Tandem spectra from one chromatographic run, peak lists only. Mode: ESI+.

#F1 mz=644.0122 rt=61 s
(193.0173, 11) (221.9658, 6) (246.9872, 10)
(249.0945, 13) (266.9211, 8) (290.9843, 14)
(314.9465, 12) (351.9813, 8) (357.0143, 8)
(374.9535, 12) (388.8517, 7) (394.0154, 13)
(474.0833, 13) (477.9718, 9) (519.0002, 7)
(561.9961, 7) (562.9803, 8) (571.6371, 14)
(582.0085, 10) (602.0184, 33) (622.0293, 9)
(644.0034, 100)

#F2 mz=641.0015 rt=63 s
(229.9744, 14) (405.1290, 15) (430.8446, 16)
(442.0917, 19) (470.7651, 16) (471.2018, 11)
(519.9935, 15) (540.0016, 17) (544.3126, 7)
(547.9924, 22) (559.1302, 8) (562.0149, 33)
(595.1917, 13) (602.0236, 100) (603.0303, 49)
(639.2706, 9)

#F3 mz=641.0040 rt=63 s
(168.0077, 9) (274.0473, 12) (310.9861, 6)
(317.9964, 12) (414.8951, 11) (455.9893, 12)
(485.7231, 7) (517.9995, 9) (519.7095, 15)
(529.6713, 9) (540.0364, 8) (542.4102, 17)
(546.8059, 11) (579.9774, 14) (582.0124, 29)
(601.3268, 5) (602.0302, 100) (602.9992, 6)
(603.0366, 7) (604.0418, 11) (638.9879, 6)
(641.0020, 11)

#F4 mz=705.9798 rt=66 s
(320.8106, 13) (358.8703, 12) (430.0531, 14)
(456.7795, 12) (474.8277, 11) (517.9465, 12)
(519.0443, 10) (523.0078, 10) (543.0053, 16)
(553.9681, 12) (582.0067, 20) (583.0260, 13)
(601.9702, 11) (602.0250, 41) (603.0221, 17)
(624.2051, 12) (644.0186, 100) (645.0109, 15)
(646.0160, 12) (685.9833, 15) (686.9713, 15)
(705.9853, 91)

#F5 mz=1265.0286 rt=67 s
(288.9270, 5) (429.7958, 6) (521.8105, 5)
(541.0776, 7) (548.6787, 5) (572.7729, 8)
(587.2361, 9) (598.7036, 9) (623.0523, 6)
(624.8419, 5) (644.0157, 100) (644.2155, 9)
(645.0168, 17) (645.0850, 5) (754.6143, 6)
(760.1262, 5) (850.9888, 6) (949.6930, 5)
(993.7529, 10) (1067.1289, 10) (1154.8938, 5)
(1168.5862, 5)

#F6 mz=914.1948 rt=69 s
(291.1531, 6) (293.1129, 8) (293.1730, 100)
(294.1716, 27) (294.8744, 5) (307.6842, 6)
(325.1659, 10) (475.7957, 6) (497.0848, 5)
(502.7046, 6) (524.8350, 6) (597.8032, 6)
(634.0944, 11) (643.9918, 7) (645.0303, 9)
(657.1318, 6) (665.9825, 6) (690.7977, 7)
(692.8313, 11) (702.9974, 9) (733.0212, 9)
(783.0406, 10)

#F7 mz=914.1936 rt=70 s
(107.9321, 7) (291.1569, 7) (293.1715, 100)
(294.1766, 16) (295.1824, 6) (295.9095, 3)
(378.0338, 5) (384.8494, 3) (404.8689, 5)
(462.4422, 4) (482.9198, 3) (522.9598, 3)
(622.0212, 3) (623.0281, 3) (643.8536, 4)
(643.9988, 16) (646.0038, 3) (696.7870, 4)
(723.9793, 6) (822.0069, 3) (894.7408, 2)

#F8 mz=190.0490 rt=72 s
(107.0497, 8) (116.0453, 44) (117.0573, 10)
(140.9850, 9) (144.0434, 77) (145.0405, 23)
(146.0459, 10) (162.0531, 100) (163.0608, 20)
(164.0616, 12)

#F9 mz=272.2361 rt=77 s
(100.1124, 100) (114.0538, 15) (209.1642, 48)
(210.7909, 7) (227.1360, 8) (227.1708, 53)
(227.7845, 5) (229.8947, 13) (253.0654, 7)

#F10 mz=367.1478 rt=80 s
(128.1090, 13) (156.0997, 100) (162.1082, 11)
(179.0326, 8) (204.1005, 7) (206.1394, 11)
(208.1223, 5) (232.0674, 7) (261.1231, 11)
(281.1513, 9) (337.1997, 4) (359.7206, 4)
(365.1327, 5)

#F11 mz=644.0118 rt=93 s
(121.9977, 15) (287.9803, 8) (330.9980, 8)
(331.0911, 14) (353.3031, 9) (370.8042, 8)
(371.9881, 11) (433.1705, 9) (450.0270, 7)
(499.9128, 8) (517.9991, 11) (521.9909, 8)
(543.0192, 8) (558.0067, 8) (562.0074, 7)
(581.9317, 8) (582.0114, 12) (602.0245, 42)
(606.6370, 9) (641.0059, 13) (642.0309, 8)
(644.0113, 100)

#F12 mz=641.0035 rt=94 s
(125.9889, 8) (276.2976, 12) (333.9781, 7)
(371.9643, 9) (440.1005, 11) (456.0135, 8)
(480.8194, 12) (539.9879, 10) (540.0289, 11)
(566.0378, 8) (575.1172, 9) (582.0115, 9)
(582.0434, 7) (583.9819, 7) (597.9703, 6)
(602.0230, 100) (602.2346, 6) (603.0403, 27)
(604.0362, 9) (621.9921, 11) (640.9974, 22)

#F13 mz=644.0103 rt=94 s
(248.9791, 17) (269.9986, 16) (274.9251, 19)
(309.9419, 27) (354.1226, 27) (365.0815, 13)
(393.1749, 8) (393.9467, 30) (413.9832, 19)
(455.9966, 29) (519.0062, 18) (540.0190, 11)
(542.0182, 34) (567.4752, 26) (582.0258, 13)
(602.0314, 100) (617.9566, 23) (622.6627, 18)
(633.9895, 20) (639.9664, 21)

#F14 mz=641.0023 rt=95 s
(201.0319, 11) (268.9748, 8) (290.9794, 25)
(298.8077, 15) (317.9766, 15) (353.0970, 17)
(388.9714, 15) (393.9738, 9) (459.0654, 13)
(499.2561, 16) (515.5846, 12) (540.0078, 25)
(542.0012, 12) (582.0248, 10) (601.9563, 8)
(602.0167, 100) (603.0266, 23) (605.0223, 14)
(617.8680, 11) (619.9500, 15) (631.5339, 19)
(637.9514, 11)

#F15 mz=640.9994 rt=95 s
(283.1141, 4) (285.0577, 14) (290.9736, 13)
(353.9582, 10) (401.9682, 11) (424.0825, 5)
(455.9817, 6) (469.6919, 11) (498.0026, 8)
(520.0229, 14) (540.0114, 8) (586.7111, 9)
(602.0214, 100) (602.1035, 10) (603.0251, 11)
(622.0333, 7) (637.9235, 9) (640.9994, 19)

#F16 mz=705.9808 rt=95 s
(256.9703, 15) (393.9803, 11) (399.9110, 8)
(478.9698, 12) (518.0121, 16) (539.9405, 9)
(549.8049, 9) (582.0264, 35) (583.0561, 29)
(601.9430, 8) (602.0216, 28) (604.0369, 14)
(607.8141, 12) (611.9916, 9) (622.0309, 17)
(644.0059, 100) (645.0199, 11) (677.9969, 9)
(685.9554, 6) (685.9955, 19) (686.2352, 11)
(705.9805, 48)

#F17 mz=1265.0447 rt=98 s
(544.7026, 8) (564.3459, 14) (567.9493, 11)
(621.9405, 7) (627.2643, 5) (644.0101, 100)
(644.8190, 12) (644.8849, 4) (645.0106, 17)
(645.7177, 4) (645.9907, 10) (647.1940, 4)
(819.9194, 7) (833.4240, 6) (857.9762, 6)
(1093.4817, 5) (1130.7977, 7) (1135.2853, 7)

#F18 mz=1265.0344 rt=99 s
(261.0595, 6) (277.1729, 9) (583.7600, 8)
(587.7961, 4) (602.8312, 7) (622.0389, 6)
(644.0098, 100) (645.0131, 22) (646.0321, 6)
(863.5856, 4) (1050.3247, 12) (1117.4856, 5)

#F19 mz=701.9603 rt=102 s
(274.9084, 12) (309.0032, 7) (311.2250, 12)
(322.3403, 17) (377.2080, 13) (395.7958, 16)
(442.8261, 12) (444.1706, 9) (506.8767, 13)
(539.9977, 9) (559.0253, 9) (563.4763, 10)
(581.0543, 10) (582.0418, 12) (602.0242, 37)
(608.1693, 16) (611.2542, 12) (612.0063, 8)
(634.1214, 11) (644.0078, 100) (644.2830, 13)
(686.9938, 9)

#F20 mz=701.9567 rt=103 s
(247.0760, 9) (312.0326, 4) (328.8051, 11)
(363.8816, 14) (412.6995, 11) (446.0232, 7)
(516.7208, 9) (571.2017, 7) (582.0054, 16)
(582.0455, 7) (583.9807, 8) (602.0098, 17)
(602.0356, 16) (603.0313, 5) (622.0296, 6)
(644.0107, 100) (644.9705, 7) (645.0221, 21)
(673.6682, 8) (677.9830, 8) (685.9973, 6)
(692.9693, 5)

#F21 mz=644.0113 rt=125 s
(140.0096, 12) (186.9539, 14) (215.0335, 12)
(258.9713, 13) (287.9353, 13) (290.9827, 12)
(309.9474, 13) (333.9673, 12) (368.8524, 14)
(380.8373, 16) (390.0600, 12) (473.7570, 13)
(495.9435, 12) (517.9855, 13) (538.0089, 18)
(538.0325, 17) (541.9941, 12) (582.0286, 15)
(602.0237, 66) (639.9774, 15) (641.9441, 12)
(644.0045, 100)

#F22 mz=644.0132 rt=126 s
(165.9388, 6) (207.9895, 9) (300.9857, 7)
(343.8466, 6) (372.8113, 8) (390.7058, 11)
(393.9763, 7) (417.9539, 7) (450.7079, 8)
(455.9760, 6) (482.7982, 6) (524.2465, 7)
(539.9963, 6) (558.0293, 7) (581.8689, 6)
(582.0132, 8) (597.9384, 8) (602.0348, 36)
(603.0222, 15) (618.1334, 8) (619.9648, 9)
(644.0139, 100)

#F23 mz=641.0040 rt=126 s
(288.0282, 9) (308.9899, 14) (336.9523, 16)
(351.9557, 13) (454.9767, 12) (482.0001, 4)
(535.0897, 8) (538.0173, 8) (540.0054, 6)
(554.1158, 10) (582.0204, 20) (601.9305, 5)
(602.0223, 100) (602.0771, 15) (602.6693, 7)
(602.8683, 6) (602.9811, 6) (603.0190, 8)
(603.0781, 7) (604.0562, 10)

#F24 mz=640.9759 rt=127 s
(260.9423, 14) (265.1551, 12) (308.0071, 20)
(353.9719, 27) (415.9853, 24) (452.6925, 19)
(456.9998, 9) (461.9655, 13) (531.9912, 10)
(539.9992, 26) (576.9485, 10) (601.9646, 64)
(602.0327, 100) (602.2619, 10) (602.9411, 14)
(603.0442, 15) (603.0656, 22) (607.7354, 13)
(620.5695, 14) (622.9999, 11) (624.1443, 9)
(640.9690, 11)

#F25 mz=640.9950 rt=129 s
(246.9256, 18) (317.9455, 22) (329.8928, 14)
(370.9555, 18) (429.8395, 15) (438.0366, 18)
(518.0087, 13) (520.0159, 14) (539.9185, 17)
(540.0157, 19) (562.0214, 32) (565.0055, 13)
(567.8653, 18) (581.9163, 18) (601.5142, 17)
(601.9177, 13) (601.9715, 28) (602.0411, 100)
(602.9355, 15) (603.0258, 17) (603.1420, 15)
(641.0039, 31)

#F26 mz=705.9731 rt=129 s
(228.8911, 7) (406.1882, 8) (414.7460, 7)
(471.1325, 11) (517.9941, 6) (533.9809, 8)
(579.9968, 8) (601.9807, 20) (602.0322, 43)
(602.9360, 11) (607.4863, 6) (619.4268, 11)
(626.1276, 6) (637.9233, 9) (643.8152, 6)
(643.9433, 14) (644.0223, 100) (645.0413, 11)
(677.9988, 16) (685.9375, 6) (686.9755, 11)
(704.0236, 8)

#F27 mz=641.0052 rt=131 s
(308.9981, 9) (329.8811, 5) (350.9447, 5)
(459.8611, 6) (476.0001, 7) (479.9177, 6)
(497.9948, 12) (540.0043, 5) (541.9183, 5)
(557.1926, 8) (561.9940, 10) (582.0071, 6)
(582.0374, 6) (597.9481, 8) (601.8955, 7)
(602.0259, 100) (602.9626, 7) (622.0185, 7)
(622.9309, 7) (623.0426, 6) (631.4052, 10)
(637.6046, 7)

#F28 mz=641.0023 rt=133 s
(300.9917, 5) (351.9294, 5) (381.9445, 8)
(415.9595, 6) (456.0218, 7) (478.7200, 5)
(497.0227, 5) (503.0276, 8) (540.9993, 5)
(555.9578, 6) (563.0201, 5) (563.1650, 6)
(579.9605, 5) (597.0834, 5) (600.7446, 5)
(601.9296, 5) (602.0201, 100) (603.0070, 31)
(622.1088, 5) (631.5064, 7) (637.9840, 9)
(641.0043, 15)

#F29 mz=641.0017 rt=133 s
(171.9607, 11) (318.1223, 8) (423.7441, 13)
(449.7299, 5) (477.9051, 5) (477.9900, 15)
(489.0133, 8) (489.8405, 9) (523.5032, 8)
(528.7103, 9) (538.0105, 13) (539.9979, 17)
(548.8326, 9) (562.0024, 8) (602.0173, 100)
(602.8774, 6) (603.0377, 20) (604.0192, 22)
(608.2106, 8) (622.0295, 17) (637.6877, 5)
(637.9556, 13)

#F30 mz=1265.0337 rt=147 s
(175.0230, 11) (245.0632, 8) (283.0986, 9)
(527.8202, 6) (544.8017, 9) (546.7358, 14)
(552.5809, 6) (572.3869, 7) (644.0134, 100)
(645.0192, 32) (645.0712, 8) (819.2985, 8)
(841.0001, 4) (878.1730, 6) (903.2155, 10)
(966.4474, 6) (1001.3820, 7) (1029.5563, 5)
(1078.6382, 4) (1139.8129, 6) (1150.2968, 6)

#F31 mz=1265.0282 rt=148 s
(226.9549, 6) (402.9137, 4) (518.1137, 6)
(574.6765, 5) (590.2273, 8) (625.1097, 4)
(626.8072, 5) (643.9087, 8) (644.0087, 100)
(644.7386, 5) (645.0259, 12) (646.0219, 10)
(809.3566, 7) (887.2772, 5) (897.1451, 5)
(933.3745, 5) (936.9921, 10) (1031.4862, 4)
(1086.6870, 11) (1101.4596, 7) (1140.8999, 5)
(1166.9222, 9)

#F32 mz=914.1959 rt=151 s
(177.0466, 5) (275.1650, 5) (291.1568, 17)
(292.1568, 8) (293.1094, 5) (293.1707, 100)
(294.1789, 15) (295.1070, 4) (323.0518, 6)
(370.9452, 5) (434.7501, 5) (438.4164, 6)
(442.0476, 6) (546.8463, 5) (595.1693, 5)
(603.0322, 5) (643.7801, 5) (644.0086, 50)
(644.1020, 6) (645.0067, 14) (651.9089, 6)
(751.8777, 6)

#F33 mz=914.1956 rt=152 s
(291.1568, 11) (292.1632, 10) (293.1312, 5)
(293.1722, 100) (294.1693, 12) (370.8912, 5)
(385.0986, 4) (483.0062, 5) (502.5485, 4)
(512.0125, 4) (514.9135, 3) (520.9706, 4)
(596.7526, 3) (610.2162, 4) (623.0208, 4)
(644.0107, 42) (645.0213, 5) (646.0131, 4)
(738.9583, 4) (794.6989, 3) (799.0419, 4)
(831.0140, 3)

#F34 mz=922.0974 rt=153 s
(226.0219, 4) (272.9961, 6) (279.0921, 7)
(300.8514, 4) (301.0324, 3) (301.0706, 100)
(302.0784, 13) (303.0697, 5) (305.1293, 3)
(473.7497, 5) (560.8427, 3) (623.1176, 3)
(644.0039, 7) (661.0909, 3) (701.0521, 4)
(713.9576, 4) (775.0618, 3) (786.0076, 3)
(833.9064, 5) (873.1367, 3) (895.0385, 3)
(897.4444, 3)

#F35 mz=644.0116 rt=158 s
(120.9753, 13) (259.1074, 14) (269.9279, 11)
(288.9801, 17) (299.9857, 11) (309.1414, 11)
(322.1508, 9) (390.9084, 12) (404.9510, 14)
(411.1632, 10) (455.9855, 11) (501.9862, 11)
(520.0093, 9) (538.0105, 11) (562.0005, 9)
(581.9921, 22) (601.9503, 9) (602.0200, 100)
(603.0273, 19) (604.0339, 11) (619.9557, 14)
(639.9694, 19)

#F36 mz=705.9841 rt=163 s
(166.0587, 9) (173.0444, 9) (199.1220, 9)
(266.8048, 11) (288.1776, 9) (310.1780, 11)
(340.0091, 9) (346.0899, 10) (351.9622, 9)
(362.8144, 11) (457.1016, 11) (498.2512, 9)
(523.1026, 12) (551.9521, 11) (582.0120, 16)
(591.9670, 13) (602.0242, 22) (617.9617, 10)
(622.0423, 9) (644.0079, 59) (685.9756, 15)
(705.9836, 100)

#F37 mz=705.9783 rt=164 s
(239.9965, 14) (272.1177, 18) (368.0813, 11)
(455.9767, 16) (503.6592, 12) (510.1277, 9)
(512.0765, 10) (517.8067, 9) (541.9976, 8)
(585.1898, 7) (602.0155, 10) (603.0427, 21)
(619.9738, 6) (622.0353, 16) (623.0606, 15)
(644.0135, 100) (644.2028, 8) (645.0216, 14)
(665.3867, 11) (665.8493, 8) (686.1074, 8)
(705.9735, 22)

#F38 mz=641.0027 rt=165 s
(308.9883, 6) (327.9762, 7) (357.0965, 4)
(394.1917, 6) (427.1005, 6) (453.9991, 5)
(455.1546, 5) (475.9992, 4) (517.9943, 4)
(539.9434, 4) (583.0092, 5) (584.1835, 4)
(601.9512, 12) (602.0288, 100) (602.1025, 6)
(603.0378, 13) (611.2295, 5) (617.9730, 5)
(621.4918, 7) (625.3687, 4) (630.9960, 12)
(641.0063, 28)

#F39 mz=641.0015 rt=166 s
(144.1025, 8) (245.9504, 7) (272.9461, 5)
(311.9489, 7) (421.0071, 6) (512.3026, 6)
(517.9940, 12) (521.1763, 8) (522.0007, 7)
(540.0284, 8) (562.0064, 5) (582.0048, 12)
(583.0199, 6) (597.9574, 6) (599.7829, 9)
(602.0238, 100) (603.0358, 10) (607.2466, 6)
(622.0368, 7) (631.1569, 6) (637.9839, 5)
(641.0025, 18)

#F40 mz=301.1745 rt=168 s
(114.0950, 8) (133.1054, 10) (142.0612, 9)
(142.0831, 100) (142.8346, 5) (143.0877, 20)
(144.1012, 7) (239.9014, 9) (241.1456, 10)
(254.2453, 9)

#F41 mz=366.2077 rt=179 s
(144.1003, 39) (147.0405, 7) (147.0633, 10)
(148.0765, 18) (160.9488, 9) (166.0706, 9)
(170.0459, 11) (176.1063, 10) (193.0136, 8)
(208.0960, 100) (209.1001, 15) (213.1026, 10)
(221.1177, 8) (222.0856, 8) (233.1407, 11)
(261.1357, 19) (266.9683, 10) (279.1432, 23)
(309.1550, 27) (310.1611, 10) (321.2096, 8)
(359.2390, 10)

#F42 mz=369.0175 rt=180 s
(110.0724, 7) (136.0696, 5) (144.0973, 20)
(148.0806, 13) (149.0809, 8) (152.0789, 10)
(166.0583, 12) (208.0215, 9) (208.0941, 100)
(209.0964, 30) (221.1012, 6) (249.9685, 9)
(257.0122, 8) (262.1439, 9) (270.9432, 8)
(277.1329, 7) (279.1317, 6) (285.0841, 6)
(299.1979, 6) (350.1701, 6) (358.9565, 7)
(362.2125, 6)

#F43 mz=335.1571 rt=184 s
(132.0608, 21) (142.0862, 100) (142.9787, 15)
(143.0950, 38) (144.1032, 14) (164.0601, 13)
(167.0338, 9) (167.9982, 12) (180.9664, 8)
(185.1203, 6) (216.0576, 13) (234.9679, 5)
(256.9947, 10) (259.1226, 15) (283.1274, 10)
(295.0401, 11) (314.1716, 13)

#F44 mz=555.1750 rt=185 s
(130.0523, 6) (145.0486, 4) (155.0747, 5)
(185.0416, 7) (203.9843, 7) (211.0266, 33)
(215.1510, 5) (221.0722, 6) (229.0410, 31)
(247.0508, 100) (248.0436, 9) (249.0628, 7)
(265.0633, 11) (266.9861, 5) (321.0126, 5)
(338.1565, 4) (365.0934, 8) (383.0980, 11)
(401.1057, 4) (424.2654, 4) (437.2317, 6)
(513.6731, 6)

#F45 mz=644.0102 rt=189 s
(125.9897, 14) (174.0721, 13) (185.0985, 18)
(198.1244, 14) (207.7580, 11) (241.9121, 17)
(258.9619, 12) (335.3460, 12) (371.9705, 21)
(413.9825, 14) (457.9541, 13) (496.4902, 13)
(499.9441, 12) (518.0128, 20) (551.0588, 12)
(562.0094, 18) (569.3069, 13) (582.0203, 18)
(602.0214, 100) (619.9615, 14) (637.9698, 14)
(639.9703, 12)

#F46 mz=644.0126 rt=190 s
(106.1214, 9) (254.9438, 9) (297.9692, 14)
(344.1630, 9) (373.9668, 10) (376.1050, 12)
(450.8473, 9) (453.9290, 13) (476.9836, 10)
(478.9991, 9) (492.9616, 11) (522.2145, 9)
(540.0146, 12) (561.0088, 12) (562.0666, 11)
(582.0078, 21) (602.0247, 100) (603.0317, 10)
(621.0083, 13) (623.0269, 19) (641.0093, 14)
(644.0112, 70)

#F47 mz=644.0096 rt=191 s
(126.0569, 13) (221.0216, 14) (270.8238, 14)
(274.9272, 13) (309.9886, 12) (328.9752, 11)
(336.8688, 11) (373.1784, 13) (393.9737, 12)
(468.7368, 15) (477.9740, 11) (540.0017, 13)
(540.0280, 13) (542.0202, 12) (579.9329, 11)
(581.9984, 20) (602.0197, 100) (603.0377, 10)
(619.9709, 11) (637.9989, 13) (639.9639, 14)
(644.0037, 82)

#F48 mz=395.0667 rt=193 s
(113.1048, 16) (125.0126, 9) (135.1158, 11)
(144.1000, 10) (161.0930, 10) (169.0005, 12)
(184.0895, 100) (184.8331, 11) (185.0920, 6)
(186.0845, 9) (186.1026, 8) (227.0511, 9)
(228.0617, 7) (269.9959, 7) (274.9266, 7)
(300.8834, 7) (306.1013, 9) (311.1916, 9)
(313.1992, 11) (325.0792, 8) (351.0670, 8)
(390.9209, 7)

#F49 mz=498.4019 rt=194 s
(129.0600, 10) (172.0798, 6) (204.9678, 8)
(209.1651, 13) (210.1141, 7) (210.1686, 9)
(211.1513, 8) (226.1898, 9) (257.0787, 6)
(308.2606, 7) (314.9636, 8) (326.2804, 8)
(342.3580, 7) (354.2427, 7) (356.7274, 7)
(379.0263, 6) (395.2555, 8) (435.3205, 13)
(435.3470, 13) (436.3543, 13) (453.3453, 100)
(454.3524, 27)

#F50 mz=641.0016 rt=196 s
(231.1240, 5) (244.1339, 7) (269.1420, 6)
(390.0609, 8) (393.9869, 5) (398.9637, 7)
(418.1493, 4) (452.8058, 4) (498.1473, 6)
(518.0173, 4) (520.0035, 4) (539.9969, 15)
(582.0068, 8) (582.0540, 7) (600.9656, 5)
(602.0247, 100) (603.0003, 7) (603.0391, 10)
(617.6865, 5) (619.9636, 4) (622.0161, 4)
(640.9955, 16)

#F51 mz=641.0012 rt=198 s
(236.1267, 8) (290.9240, 10) (318.9962, 8)
(364.0648, 10) (380.1422, 7) (391.0322, 9)
(416.1772, 7) (438.2169, 9) (455.9800, 12)
(479.1316, 10) (527.9680, 14) (531.0518, 9)
(538.0104, 12) (538.0868, 8) (539.9968, 10)
(562.0154, 11) (582.0270, 9) (583.0550, 10)
(598.4599, 8) (602.0255, 100) (603.0416, 9)
(621.9722, 7)

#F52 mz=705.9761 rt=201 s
(258.1263, 17) (309.0612, 16) (316.8857, 13)
(393.9605, 13) (435.9865, 12) (451.0385, 18)
(486.6959, 12) (508.9677, 13) (560.6497, 12)
(582.0022, 19) (602.0121, 80) (619.1038, 14)
(622.0173, 17) (630.9419, 12) (644.0025, 100)
(644.8834, 25) (644.9971, 12) (657.9875, 14)
(677.9882, 13) (686.0352, 15) (686.1633, 13)
(705.9697, 19)

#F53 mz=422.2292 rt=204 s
(115.0814, 18) (116.0693, 100) (117.0594, 13)
(136.9295, 7) (140.8510, 11) (177.0698, 9)
(185.9658, 14) (209.1293, 13) (229.1474, 9)
(284.9261, 5) (295.1905, 9) (323.0536, 5)
(323.2780, 6) (331.2126, 9) (331.9583, 8)
(377.1955, 7) (380.1860, 8) (398.0201, 6)

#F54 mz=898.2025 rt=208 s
(218.1172, 5) (277.1754, 100) (278.1341, 8)
(278.1755, 14) (318.1974, 2) (644.0077, 11)
(645.0134, 3)

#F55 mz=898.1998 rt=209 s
(277.1760, 100) (278.1346, 6) (278.1795, 15)
(279.1801, 2) (644.0068, 17)

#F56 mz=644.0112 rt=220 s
(247.9414, 15) (303.0142, 12) (321.1392, 10)
(337.0210, 16) (350.8931, 12) (375.9521, 13)
(383.9063, 11) (397.1042, 13) (415.9918, 15)
(434.6829, 17) (434.9978, 11) (518.0004, 15)
(524.0774, 11) (550.2247, 14) (562.0030, 15)
(583.0270, 12) (599.9594, 13) (601.2003, 11)
(602.0222, 100) (603.0201, 23) (617.9424, 14)
(644.0059, 94)

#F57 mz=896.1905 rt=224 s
(192.0629, 6) (193.0494, 11) (214.9183, 6)
(254.1893, 9) (275.1294, 15) (275.1646, 100)
(276.1606, 28) (277.1765, 25) (292.2078, 8)
(364.9944, 8) (457.4244, 9) (549.0876, 8)
(551.8970, 7) (577.2523, 7) (613.2382, 6)
(625.2382, 7) (644.0139, 59) (645.0192, 17)
(646.0067, 8) (781.1420, 7) (782.6672, 7)
(813.9121, 6)

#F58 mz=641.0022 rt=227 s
(137.0428, 12) (205.1251, 8) (242.8687, 10)
(310.9844, 8) (317.9910, 8) (345.0869, 12)
(351.1583, 9) (388.7760, 10) (428.0768, 8)
(446.2051, 8) (455.9838, 12) (517.9897, 12)
(519.9861, 8) (540.0087, 9) (562.0072, 9)
(582.0175, 21) (585.9766, 9) (602.0197, 100)
(603.0131, 16) (611.2697, 9) (623.0333, 11)
(640.9989, 13)

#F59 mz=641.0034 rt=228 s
(156.0765, 7) (269.9311, 11) (354.8998, 7)
(396.0858, 6) (414.9683, 5) (464.4471, 6)
(470.9429, 6) (518.0172, 9) (534.0899, 7)
(538.0347, 7) (540.7092, 7) (542.9282, 9)
(544.1627, 8) (550.8522, 11) (579.9414, 7)
(596.7397, 10) (601.8552, 5) (602.0230, 100)
(602.9253, 11) (603.0353, 11) (633.7343, 11)
(640.9995, 30)

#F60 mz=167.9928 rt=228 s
(106.9416, 17) (109.0130, 18) (110.0155, 11)
(115.9143, 6) (125.0233, 20) (135.0108, 100)
(136.0147, 27) (138.0191, 10) (140.9844, 15)

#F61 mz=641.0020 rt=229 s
(125.9949, 8) (261.8815, 9) (290.9326, 6)
(299.1852, 13) (305.2457, 8) (328.9913, 10)
(332.9232, 9) (350.1737, 9) (447.1413, 9)
(458.1662, 11) (472.2213, 7) (518.9899, 9)
(532.1651, 10) (538.0171, 14) (541.0847, 11)
(579.7368, 8) (602.0222, 100) (603.0243, 37)
(603.0712, 9) (603.2202, 6) (613.9802, 12)
(630.9908, 10)

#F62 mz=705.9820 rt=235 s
(213.1231, 11) (294.9359, 9) (316.0813, 8)
(360.1750, 12) (368.8572, 9) (413.8487, 10)
(507.9906, 12) (513.9269, 7) (529.6025, 11)
(530.0677, 10) (539.1887, 7) (571.2166, 11)
(593.9747, 8) (602.0247, 19) (618.0072, 10)
(622.0267, 11) (643.9133, 8) (644.0073, 100)
(644.1073, 7) (645.0116, 20) (703.9681, 10)
(705.9850, 28)

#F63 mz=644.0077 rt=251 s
(105.0024, 37) (116.0739, 33) (135.0957, 47)
(243.0475, 32) (244.9009, 37) (288.9761, 42)
(364.8259, 38) (385.0536, 35) (395.0151, 33)
(421.9653, 36) (446.2186, 30) (456.0479, 35)
(474.8053, 32) (476.9673, 31) (486.9923, 30)
(504.8598, 41) (512.8325, 48) (542.0056, 65)
(602.0193, 100) (603.0106, 64) (617.9760, 40)
(625.1534, 33)

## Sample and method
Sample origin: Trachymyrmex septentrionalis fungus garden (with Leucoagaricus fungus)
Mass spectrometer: maXis
Extract: dichloromethane-methanol 2:1
Health: healthy
Material: fungus garden
Method: UPLC C18 reversed phase, maXis Q-TOF, ESI positive
Latitude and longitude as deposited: 33.08 N, 81.77 W
Setting: Georgia (colony collection site)
Title: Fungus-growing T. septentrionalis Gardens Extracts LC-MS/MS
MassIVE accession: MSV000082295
